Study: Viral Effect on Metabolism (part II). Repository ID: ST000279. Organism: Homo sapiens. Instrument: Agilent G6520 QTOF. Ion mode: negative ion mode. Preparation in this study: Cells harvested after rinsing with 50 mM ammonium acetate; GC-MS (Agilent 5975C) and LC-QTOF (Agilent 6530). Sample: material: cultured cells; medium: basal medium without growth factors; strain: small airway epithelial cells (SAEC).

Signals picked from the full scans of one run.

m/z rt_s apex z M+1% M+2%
420.251 1586 1.2e3 - - -
270.882 1589 2.0e3 - - -
259.922 1590 1.8e3 - - -
783.445 1590 1.4e3 1 54 -
274.053 1591 1.5e3 - - -
781.473 1595 2.4e3 1 46 -
274.884 1595 2.1e3 - - -
117.000 1595 1.5e3 - - -
130.995 1595 1.4e3 - - -
341.028 1597 1.3e3 - - -
474.276 1597 1.2e3 - - -
929.547 1598 1.7e3 1 53 -
262.075 1598 1.5e3 - - -
345.087 1598 1.3e3 - - -
366.226 1598 1.2e3 - - -
478.314 1600 1.4e3 - - -
235.111 1600 1.3e3 - - -
485.266 1601 1.3e3 - - -
306.154 1601 1.2e3 - - -
545.232 1602 1.3e3 - - -
263.105 1603 1.7e3 - - -
627.360 1603 1.5e3 - - -
548.292 1603 1.4e3 - - -
253.218 1603 1.3e3 - - -
445.286 1604 2.3e3 - - -
311.171 1604 2.1e3 - - -
377.196 1604 1.3e3 - - -
665.336 1605 1.3e3 - - -
571.242 1606 2.2e3 - - -
217.104 1606 1.6e3 - - -
273.030 1606 1.3e3 - - -
757.433 1607 2.1e3 - - -
287.047 1607 2.0e3 - - -
650.418 1607 2.0e3 - - -
325.186 1607 2.0e3 - - -
611.343 1607 1.5e3 - - -
375.183 1607 1.4e3 - - -
758.424 1607 1.2e3 - - -
776.436 1607 1.1e3 - - -
655.390 1607 1.1e3 - - -
600.379 1608 2.4e3 - - -
775.440 1608 2.0e3 1 56 -
513.288 1608 1.8e3 - - -
504.310 1608 1.5e3 - - -
373.228 1608 1.3e3 - - -
359.202 1608 1.3e3 - - -
585.328 1608 1.2e3 - - -
516.298 1608 1.2e3 - - -
472.266 1608 1.2e3 - - -
392.244 1609 2.3e3 - - -
502.349 1609 1.9e3 - - -
478.314 1609 1.8e3 - - -
272.036 1609 1.8e3 - - -
611.352 1609 1.6e3 - - -
548.293 1609 1.5e3 - - -
626.376 1609 1.4e3 - - -
294.984 1610 1.7e3 - - -
344.279 1610 1.5e3 - - -
759.397 1610 1.5e3 - - -
567.307 1610 1.3e3 - - -
519.338 1610 1.2e3 - - -
529.282 1610 1.1e3 - - -
255.022 1611 2.2e3 - - -
451.311 1611 2.2e3 - - -
699.427 1611 2.1e3 1 53 -
389.261 1611 1.9e3 - - -
627.368 1611 1.8e3 - - -
317.233 1611 1.5e3 - - -
652.385 1611 1.5e3 - - -
479.296 1611 1.3e3 - - -
289.123 1611 1.3e3 - - -
653.379 1611 1.3e3 - - -
588.338 1611 1.2e3 - - -
400.235 1611 1.2e3 - - -
556.328 1611 1.2e3 - - -
521.302 1611 1.2e3 - - -
758.429 1611 1.1e3 - - -
495.289 1612 2.1e3 - - -
117.002 1612 1.7e3 - - -
663.355 1612 1.6e3 1 67 -
375.190 1612 1.6e3 - - -
471.279 1612 1.5e3 - - -
642.406 1612 1.4e3 - - -
589.363 1612 1.4e3 - - -
176.938 1612 1.3e3 - - -
424.275 1612 1.3e3 - - -
617.368 1613 2.0e3 - - -
499.286 1613 1.9e3 - - -
663.348 1613 1.9e3 1 57 -
515.290 1613 1.9e3 - - -
537.334 1613 1.8e3 - - -
540.311 1613 1.5e3 - - -
273.241 1613 1.5e3 - - -
633.388 1613 1.4e3 - - -
501.283 1613 1.3e3 - - -
523.291 1613 1.3e3 - - -
329.228 1613 1.2e3 - - -
563.356 1614 2.3e3 - - -
491.304 1614 2.2e3 - - -
278.156 1614 2.2e3 - - -
584.335 1614 2.0e3 - - -
514.303 1614 2.0e3 - - -
601.352 1614 1.9e3 - - -
590.344 1614 1.7e3 - - -
397.143 1614 1.6e3 - - -
279.137 1614 1.6e3 - - -
285.199 1614 1.2e3 - - -
486.269 1614 1.2e3 - - -
291.216 1615 2.3e3 - - -
236.178 1615 1.9e3 - - -
211.067 1615 1.8e3 - - -
313.235 1615 1.6e3 - - -
603.346 1615 1.6e3 - - -
438.967 1615 1.5e3 - - -
504.329 1615 1.5e3 - - -
471.282 1615 1.4e3 - - -
516.310 1615 1.4e3 - - -
472.275 1615 1.3e3 - - -
421.257 1615 1.3e3 - - -
506.302 1615 1.3e3 - - -
479.304 1615 1.3e3 - - -
331.994 1615 1.3e3 - - -
533.259 1615 1.2e3 - - -
263.104 1616 2.1e3 - - -
488.299 1616 1.7e3 - - -
444.263 1616 1.6e3 - - -
517.290 1616 1.6e3 - - -
319.265 1616 1.5e3 - - -
263.039 1616 1.5e3 - - -
255.026 1616 1.4e3 - - -
619.339 1616 1.4e3 - - -
458.288 1616 1.4e3 - - -
798.492 1616 1.3e3 - - -
361.301 1616 1.2e3 - - -
424.271 1616 1.2e3 - - -
415.275 1617 2.4e3 - - -
492.324 1617 2.4e3 - - -
566.316 1617 2.2e3 - - -
225.076 1617 2.1e3 - - -
389.269 1617 2.0e3 - - -
611.341 1617 1.5e3 - - -
259.227 1617 1.4e3 - - -
441.284 1617 1.3e3 - - -
488.963 1617 1.3e3 - - -
665.345 1617 1.3e3 - - -
467.306 1617 1.2e3 - - -
782.470 1617 1.2e3 - - -
497.288 1618 1.8e3 - - -
499.292 1618 1.7e3 - - -
377.194 1618 1.7e3 - - -
303.220 1618 1.7e3 - - -
337.228 1618 1.4e3 - - -
585.337 1618 1.3e3 - - -
506.313 1618 1.3e3 - - -
547.288 1618 1.2e3 - - -
457.292 1619 2.2e3 - - -
564.344 1619 2.1e3 - - -
309.176 1619 1.7e3 - - -
623.363 1619 1.7e3 - - -
548.299 1619 1.5e3 - - -
602.342 1619 1.5e3 - - -
470.265 1619 1.3e3 - - -
521.312 1619 1.2e3 - - -
716.422 1619 1.2e3 - - -
538.329 1620 2.2e3 - - -
537.339 1620 2.1e3 - - -
569.218 1620 2.0e3 - - -
297.242 1620 2.0e3 - - -
717.450 1620 1.6e3 - - -
539.317 1620 1.5e3 - - -
279.234 1620 1.5e3 - - -
442.277 1620 1.4e3 - - -
747.461 1620 1.2e3 - - -
567.316 1620 1.2e3 - - -
199.171 1621 2.2e3 - - -
756.459 1621 2.0e3 - - -
480.970 1621 1.9e3 3 82 -
303.223 1621 1.7e3 - - -
194.060 1621 1.7e3 - - -
429.267 1621 1.7e3 - - -
478.313 1621 1.7e3 - - -
430.253 1621 1.6e3 - - -
467.299 1621 1.5e3 - - -
732.428 1621 1.5e3 - - -
305.164 1621 1.5e3 - - -
375.193 1621 1.4e3 - - -
759.423 1621 1.4e3 - - -
546.243 1621 1.3e3 - - -
725.441 1621 1.3e3 - - -
589.350 1621 1.2e3 - - -
537.194 1621 1.2e3 - - -
727.462 1621 1.2e3 - - -
799.485 1621 1.2e3 - - -
649.363 1621 1.1e3 - - -
297.154 1622 1.9e3 - - -
621.356 1622 1.7e3 - - -
491.295 1622 1.6e3 - - -
618.325 1622 1.6e3 - - -
774.472 1622 1.5e3 - - -
530.967 1622 1.4e3 - - -
